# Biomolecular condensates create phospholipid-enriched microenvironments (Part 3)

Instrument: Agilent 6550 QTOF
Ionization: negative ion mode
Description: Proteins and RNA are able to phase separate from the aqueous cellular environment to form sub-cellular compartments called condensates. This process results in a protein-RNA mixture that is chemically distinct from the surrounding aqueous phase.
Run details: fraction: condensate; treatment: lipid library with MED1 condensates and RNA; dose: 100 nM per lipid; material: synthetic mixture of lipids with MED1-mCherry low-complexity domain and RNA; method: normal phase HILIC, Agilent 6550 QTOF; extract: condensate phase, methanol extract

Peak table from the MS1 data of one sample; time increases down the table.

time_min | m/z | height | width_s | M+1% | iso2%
2.29 | 87.973 | 3.0e4 | 34 | - | -
2.29 | 193.980 | 1.9e4 | 23 | - | -
2.29 | 203.064 | 1.6e4 | 22 | - | -
2.35 | 195.978 | 2.5e4 | 35 | - | -
2.35 | 96.922 | 2.4e4 | 36 | - | -
2.35 | 220.940 | 1.5e4 | 8 | - | -
2.37 | 242.132 | 2.1e4 | 11 | - | -
2.37 | 301.064 | 2.0e4 | 6 | - | -
2.38 | 376.224 | 3.5e4 | 6 | - | -
2.38 | 539.041 | 2.2e4 | 25 | - | -
2.38 | 369.006 | 1.8e4 | 20 | - | -
2.38 | 215.032 | 1.8e4 | 8 | - | -
2.38 | 72.943 | 1.6e4 | 21 | - | -
2.40 | 137.990 | 3.3e4 | 13 | - | -
2.40 | 390.187 | 2.8e4 | 37 | - | -
2.40 | 256.059 | 2.5e4 | 13 | - | -
2.40 | 411.036 | 2.1e4 | 19 | - | -
2.40 | 248.025 | 1.8e4 | 13 | - | -
2.40 | 433.218 | 1.7e4 | 17 | - | -
2.40 | 347.147 | 1.3e4 | 7 | - | -
2.42 | 72.993 | 1.5e4 | 21 | - | -
2.43 | 393.276 | 1.7e4 | 15 | - | -
2.45 | 248.129 | 3.6e4 | 8 | - | -
2.45 | 70.946 | 2.3e4 | 32 | - | -
2.47 | 207.062 | 3.7e4 | 9 | - | -
2.47 | 204.995 | 1.9e4 | 16 | - | -
2.47 | 177.077 | 1.2e4 | 4 | - | -
2.47 | 213.041 | 1.2e4 | 7 | - | -
2.52 | 249.080 | 2.8e4 | 11 | - | -
2.52 | 230.043 | 2.4e4 | 11 | - | -
2.52 | 177.040 | 1.3e4 | 11 | - | -
2.52 | 166.018 | 1.2e4 | 8 | - | -
2.53 | 278.135 | 2.6e4 | 4 | - | -
2.53 | 186.036 | 1.8e4 | 13 | - | -
2.53 | 195.001 | 1.4e4 | 8 | - | -
2.53 | 225.053 | 1.3e4 | 9 | - | -
2.53 | 449.152 | 1.3e4 | 5 | - | -
2.53 | 341.006 | 1.2e4 | 7 | - | -
2.55 | 95.976 | 3.6e4 | 14 | - | -
2.55 | 181.994 | 3.0e4 | 13 | - | -
2.55 | 256.054 | 1.6e4 | 8 | - | -
2.55 | 241.574 | 1.1e4 | 9 | - | -
2.55 | 100.004 | 9.5e3 | 5 | - | -
2.55 | 116.928 | 9.1e3 | 4 | - | -
2.57 | 260.142 | 3.5e4 | 4 | - | -
2.57 | 71.014 | 1.5e4 | 9 | - | -
2.57 | 267.064 | 1.4e4 | 7 | - | -
2.57 | 298.036 | 1.1e4 | 4 | - | -
2.58 | 722.504 | 2.5e4 | 12 | - | -
2.58 | 334.059 | 1.4e4 | 7 | - | -
2.58 | 190.967 | 1.0e4 | 6 | - | -
2.60 | 509.288 | 2.2e4 | 11 | - | -
2.60 | 693.469 | 1.5e4 | 7 | - | -
2.60 | 328.031 | 1.3e4 | 7 | - | -
2.60 | 132.900 | 1.2e4 | 6 | - | -
2.60 | 330.164 | 1.1e4 | 7 | - | -
2.60 | 795.502 | 1.1e4 | 6 | - | -
2.62 | 340.002 | 2.7e4 | 14 | - | -
2.63 | 365.222 | 2.6e4 | 4 | - | -
2.63 | 375.979 | 1.5e4 | 8 | - | -
2.65 | 421.063 | 2.8e4 | 13 | - | -
2.65 | 821.517 | 2.4e4 | 11 | - | -
2.65 | 225.020 | 2.3e4 | 17 | - | -
2.65 | 555.219 | 2.1e4 | 11 | - | -
2.65 | 261.092 | 1.6e4 | 5 | - | -
2.65 | 763.514 | 1.5e4 | 10 | - | -
2.67 | 259.095 | 2.9e4 | 12 | - | -
2.67 | 787.549 | 2.5e4 | 12 | - | -
2.68 | 207.050 | 3.9e4 | 8 | - | -
2.68 | 342.008 | 3.5e4 | 19 | - | -
2.68 | 469.135 | 3.5e4 | 15 | - | -
2.68 | 427.030 | 3.1e4 | 15 | - | -
2.68 | 238.039 | 3.0e4 | 15 | - | -
2.68 | 191.019 | 2.3e4 | 12 | - | -
2.70 | 228.045 | 3.6e4 | 5 | - | -
2.70 | 318.984 | 3.0e4 | 11 | - | -
2.70 | 198.975 | 3.0e4 | 14 | - | -
2.70 | 434.915 | 2.8e4 | 7 | - | -
2.71 | 302.993 | 3.7e4 | 8 | - | -
2.71 | 200.051 | 3.0e4 | 10 | - | -
2.71 | 202.998 | 2.9e4 | 8 | - | -
2.73 | 266.949 | 3.8e4 | 6 | - | -
2.73 | 1025.592 | 3.2e4 | 4 | - | -
2.73 | 235.004 | 3.2e4 | 43 | - | -
2.73 | 249.976 | 2.8e4 | 9 | - | -
2.75 | 389.049 | 3.5e4 | 21 | - | -
2.75 | 811.239 | 3.3e4 | 5 | - | -
2.77 | 151.061 | 2.9e4 | 16 | - | -
2.77 | 332.174 | 2.8e4 | 11 | - | -
2.77 | 209.012 | 2.2e4 | 14 | - | -
2.78 | 132.954 | 2.3e4 | 10 | - | -
2.78 | 333.034 | 2.1e4 | 7 | - | -
2.78 | 298.033 | 1.9e4 | 14 | - | -
2.80 | 289.272 | 3.0e4 | 10 | - | -
2.81 | 325.179 | 2.4e4 | 15 | - | -
2.81 | 253.001 | 2.2e4 | 13 | - | -
2.81 | 716.522 | 2.0e4 | 10 | - | -
2.83 | 201.046 | 2.4e4 | 7 | - | -
2.83 | 267.014 | 2.1e4 | 19 | - | -
2.83 | 135.971 | 2.0e4 | 9 | - | -
2.91 | 252.015 | 2.8e4 | 28 | - | -
2.93 | 311.168 | 2.0e4 | 11 | - | -
2.95 | 342.012 | 2.4e4 | 19 | - | -
2.96 | 292.946 | 2.2e4 | 17 | - | -
2.98 | 111.989 | 3.4e4 | 12 | - | -
2.98 | 480.057 | 3.3e4 | 17 | - | -
2.98 | 72.993 | 3.2e4 | 65 | - | -
2.98 | 137.036 | 3.0e4 | 12 | - | -
2.98 | 100.004 | 2.9e4 | 39 | - | -
3.03 | 130.993 | 2.7e4 | 41 | - | -
3.05 | 158.940 | 2.5e4 | 18 | - | -
3.05 | 182.997 | 2.3e4 | 9 | - | -
3.08 | 249.978 | 2.8e4 | 72 | - | -
3.10 | 389.013 | 2.9e4 | 51 | - | -
3.18 | 714.507 | 2.6e4 | 74 | - | -
3.23 | 130.945 | 2.6e4 | 15 | - | -
3.23 | 716.522 | 2.3e4 | 13 | - | -
3.31 | 182.997 | 3.7e4 | 11 | - | -
3.31 | 386.977 | 3.1e4 | 14 | - | -
3.31 | 389.049 | 2.5e4 | 20 | - | -
3.33 | 688.491 | 3.0e4 | 43 | - | -
3.33 | 1006.597 | 2.9e4 | 20 | - | -
3.33 | 170.083 | 2.7e4 | 26 | - | -
3.33 | 1008.611 | 2.6e4 | 21 | - | -
3.39 | 227.202 | 3.2e4 | 56 | - | -
3.41 | 215.060 | 3.3e4 | 7 | - | -
3.41 | 206.067 | 3.1e4 | 7 | - | -
3.44 | 146.044 | 3.8e4 | 20 | - | -
3.51 | 118.993 | 3.0e4 | 105 | - | -
3.53 | 335.040 | 3.5e4 | 36 | - | -
3.54 | 980.581 | 3.6e4 | 53 | - | -
3.69 | 167.002 | 3.4e4 | 20 | - | -
3.99 | 182.997 | 3.5e4 | 26 | - | -
4.11 | 165.040 | 3.1e4 | 6 | - | -
4.15 | 158.106 | 2.5e4 | 6 | - | -
4.20 | 327.027 | 2.8e4 | 7 | - | -
4.24 | 393.011 | 2.7e4 | 69 | - | -
4.27 | 146.041 | 2.5e4 | 7 | - | -
4.32 | 327.033 | 2.6e4 | 19 | - | -
4.50 | 158.106 | 2.4e4 | 5 | - | -
4.67 | 187.073 | 3.4e4 | 93 | - | -
4.68 | 118.993 | 2.8e4 | 62 | - | -
4.73 | 138.984 | 3.2e4 | 5 | - | -
4.80 | 188.983 | 3.7e4 | 148 | - | -
4.96 | 232.980 | 2.8e4 | 22 | - | -
5.05 | 379.252 | 2.6e4 | 30 | - | -
5.05 | 249.977 | 2.5e4 | 29 | - | -
5.30 | 256.236 | 3.0e4 | 108 | - | -
5.36 | 1007.600 | 2.5e4 | 12 | - | -
5.36 | 128.035 | 2.5e4 | 9 | - | -
5.48 | 170.991 | 2.7e4 | 55 | - | -
5.48 | 199.170 | 2.4e4 | 14 | - | -
5.48 | 187.072 | 2.3e4 | 14 | - | -
5.49 | 341.109 | 3.0e4 | 12 | - | -
5.49 | 702.507 | 3.0e4 | 11 | - | -
5.51 | 241.217 | 2.6e4 | 30 | - | -
5.53 | 157.123 | 2.4e4 | 21 | - | -
5.63 | 289.512 | 2.4e4 | 10 | - | -
5.68 | 405.026 | 3.3e4 | 49 | - | -
6.30 | 188.983 | 2.5e4 | 13 | - | -
6.35 | 336.050 | 2.5e4 | 11 | - | -
6.37 | 61.988 | 2.5e4 | 23 | - | -
6.47 | 241.217 | 2.3e4 | 6 | - | -
6.52 | 188.983 | 2.3e4 | 15 | - | -
6.60 | 417.070 | 2.3e4 | 10 | - | -
6.87 | 352.051 | 2.4e4 | 19 | - | -
6.95 | 188.982 | 2.6e4 | 8 | - | -
7.08 | 60.017 | 2.4e4 | 17 | - | -
7.17 | 649.118 | 3.4e4 | 12 | - | -
7.18 | 117.030 | 3.4e4 | 10 | - | -
7.56 | 289.278 | 3.9e4 | 10 | - | -
7.61 | 289.268 | 3.8e4 | 7 | - | -
7.64 | 352.051 | 3.5e4 | 57 | - | -
7.64 | 146.010 | 3.1e4 | 10 | - | -
7.69 | 143.073 | 2.9e4 | 9 | - | -
7.78 | 289.273 | 3.5e4 | 16 | - | -
7.79 | 386.033 | 2.7e4 | 5 | - | -
7.83 | 174.938 | 3.1e4 | 38 | - | -
7.86 | 188.019 | 3.1e4 | 11 | - | -
7.86 | 187.098 | 3.0e4 | 9 | - | -
7.88 | 941.209 | 3.1e4 | 49 | - | -
7.88 | 153.023 | 2.8e4 | 8 | - | -
7.89 | 218.984 | 2.9e4 | 11 | - | -
7.89 | 248.083 | 2.4e4 | 20 | - | -
7.96 | 147.030 | 2.1e4 | 4 | - | -
8.01 | 163.025 | 2.9e4 | 31 | - | -
8.01 | 314.067 | 2.8e4 | 41 | - | -
8.06 | 130.051 | 2.5e4 | 9 | - | -
8.06 | 177.041 | 2.1e4 | 20 | - | -
8.06 | 241.004 | 1.9e4 | 37 | - | -
8.07 | 156.030 | 2.2e4 | 12 | - | -
8.07 | 267.014 | 2.2e4 | 73 | - | -
8.07 | 44.997 | 2.2e4 | 75 | - | -
8.11 | 187.097 | 1.9e4 | 24 | - | -
8.11 | 72.993 | 1.9e4 | 76 | - | -
8.11 | 130.994 | 1.8e4 | 74 | - | -
8.14 | 191.056 | 1.7e4 | 7 | - | -
8.14 | 920.230 | 1.4e4 | 9 | - | -
8.17 | 130.088 | 1.3e4 | 4 | - | -
8.19 | 649.116 | 2.3e4 | 36 | - | -
